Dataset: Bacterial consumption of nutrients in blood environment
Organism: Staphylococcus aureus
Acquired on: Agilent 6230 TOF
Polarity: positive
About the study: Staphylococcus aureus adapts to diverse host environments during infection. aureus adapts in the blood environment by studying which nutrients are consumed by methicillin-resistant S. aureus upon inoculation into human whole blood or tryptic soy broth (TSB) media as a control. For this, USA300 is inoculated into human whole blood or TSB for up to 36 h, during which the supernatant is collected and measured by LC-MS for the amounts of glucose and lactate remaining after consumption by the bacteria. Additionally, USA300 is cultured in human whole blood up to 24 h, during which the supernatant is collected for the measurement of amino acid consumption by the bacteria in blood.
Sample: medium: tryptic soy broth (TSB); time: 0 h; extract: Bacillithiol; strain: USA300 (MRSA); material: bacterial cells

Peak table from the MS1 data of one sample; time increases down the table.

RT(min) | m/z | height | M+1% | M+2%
2.51 | 506.212 | 9.4e3 | - | -
2.51 | 286.272 | 9.0e3 | - | -
2.51 | 403.225 | 8.4e3 | - | -
2.52 | 507.225 | 1.1e4 | - | -
2.52 | 295.212 | 1.0e4 | - | -
2.52 | 318.222 | 7.1e3 | - | -
2.54 | 212.147 | 1.4e4 | - | -
2.54 | 597.304 | 1.0e4 | - | -
2.54 | 733.473 | 8.3e3 | - | -
2.54 | 460.308 | 8.2e3 | - | -
2.57 | 260.172 | 7.7e3 | - | -
2.57 | 206.136 | 7.3e3 | - | -
2.59 | 452.379 | 9.7e3 | - | -
2.59 | 463.326 | 9.0e3 | - | -
2.61 | 140.076 | 7.8e3 | - | -
2.62 | 306.086 | 1.4e4 | - | -
2.62 | 403.230 | 9.4e3 | - | -
2.62 | 497.274 | 8.6e3 | - | -
2.62 | 286.272 | 8.3e3 | - | -
2.62 | 229.142 | 8.2e3 | - | -
2.64 | 424.362 | 1.5e4 | - | -
2.64 | 413.294 | 1.3e4 | - | -
2.64 | 259.190 | 1.0e4 | - | -
2.64 | 152.071 | 9.9e3 | - | -
2.64 | 381.199 | 9.8e3 | - | -
2.64 | 347.107 | 9.0e3 | - | -
2.64 | 235.153 | 8.8e3 | - | -
2.64 | 721.494 | 8.0e3 | - | -
2.64 | 355.228 | 7.6e3 | - | -
2.66 | 349.162 | 2.9e4 | 28 | -
2.66 | 739.454 | 8.1e3 | - | -
2.66 | 53.003 | 7.6e3 | - | -
2.66 | 571.279 | 7.3e3 | - | -
2.67 | 267.118 | 1.2e4 | - | -
2.67 | 497.285 | 9.6e3 | - | -
2.67 | 450.299 | 8.6e3 | - | -
2.67 | 882.344 | 8.3e3 | - | -
2.67 | 378.324 | 7.7e3 | - | -
2.67 | 502.267 | 7.4e3 | - | -
2.67 | 434.316 | 7.2e3 | - | -
2.69 | 194.070 | 8.3e3 | - | -
2.69 | 419.302 | 7.0e3 | - | -
2.71 | 244.195 | 1.4e4 | - | -
2.71 | 300.268 | 7.0e3 | - | -
2.72 | 356.328 | 2.5e4 | - | -
2.72 | 279.213 | 1.8e4 | - | -
2.72 | 137.065 | 1.0e4 | - | -
2.72 | 250.176 | 1.0e4 | - | -
2.74 | 327.113 | 1.9e4 | - | -
2.74 | 286.268 | 9.7e3 | - | -
2.74 | 293.177 | 9.5e3 | - | -
2.74 | 216.109 | 8.2e3 | - | -
2.76 | 349.151 | 2.9e4 | - | -
2.76 | 521.343 | 7.7e3 | - | -
2.77 | 394.241 | 1.4e4 | - | -
2.77 | 408.338 | 1.2e4 | - | -
2.77 | 295.211 | 1.2e4 | - | -
2.77 | 241.105 | 8.8e3 | - | -
2.79 | 394.176 | 2.4e4 | 30 | -
2.79 | 519.354 | 1.0e4 | - | -
2.79 | 229.199 | 7.4e3 | - | -
2.81 | 381.208 | 9.7e3 | - | -
2.81 | 459.325 | 9.6e3 | - | -
2.82 | 663.458 | 3.5e4 | - | -
2.82 | 497.267 | 7.9e3 | - | -
2.82 | 419.306 | 7.7e3 | - | -
2.84 | 350.329 | 3.6e4 | - | -
2.84 | 90.089 | 1.0e4 | - | -
2.84 | 197.151 | 8.8e3 | - | -
2.84 | 539.517 | 8.1e3 | - | -
2.84 | 206.141 | 7.8e3 | - | -
2.84 | 142.120 | 7.7e3 | - | -
2.84 | 347.110 | 7.6e3 | - | -
2.84 | 90.061 | 7.2e3 | - | -
2.86 | 365.117 | 3.2e4 | - | -
2.86 | 306.086 | 1.5e4 | - | -
2.86 | 429.163 | 1.1e4 | - | -
2.86 | 504.350 | 7.1e3 | - | -
2.87 | 305.174 | 2.0e4 | - | -
2.87 | 463.326 | 9.6e3 | - | -
2.87 | 451.285 | 8.1e3 | - | -
2.89 | 341.269 | 1.0e4 | - | -
2.91 | 344.232 | 2.2e4 | - | -
2.91 | 325.051 | 8.4e3 | - | -
2.91 | 470.374 | 8.2e3 | - | -
2.91 | 125.089 | 7.7e3 | - | -
2.92 | 538.520 | 3.5e4 | - | -
2.92 | 298.118 | 1.8e4 | - | -
2.92 | 151.103 | 1.2e4 | - | -
2.92 | 459.322 | 1.0e4 | - | -
2.92 | 381.207 | 9.2e3 | - | -
2.92 | 501.369 | 8.2e3 | - | -
2.94 | 200.188 | 7.1e3 | - | -
2.94 | 356.303 | 7.1e3 | - | -
2.96 | 726.527 | 3.2e4 | 44 | -
2.96 | 709.506 | 1.7e4 | - | -
2.96 | 413.300 | 1.2e4 | - | -
2.96 | 341.265 | 9.7e3 | - | -
2.96 | 209.168 | 7.1e3 | - | -
2.97 | 395.360 | 1.5e4 | - | -
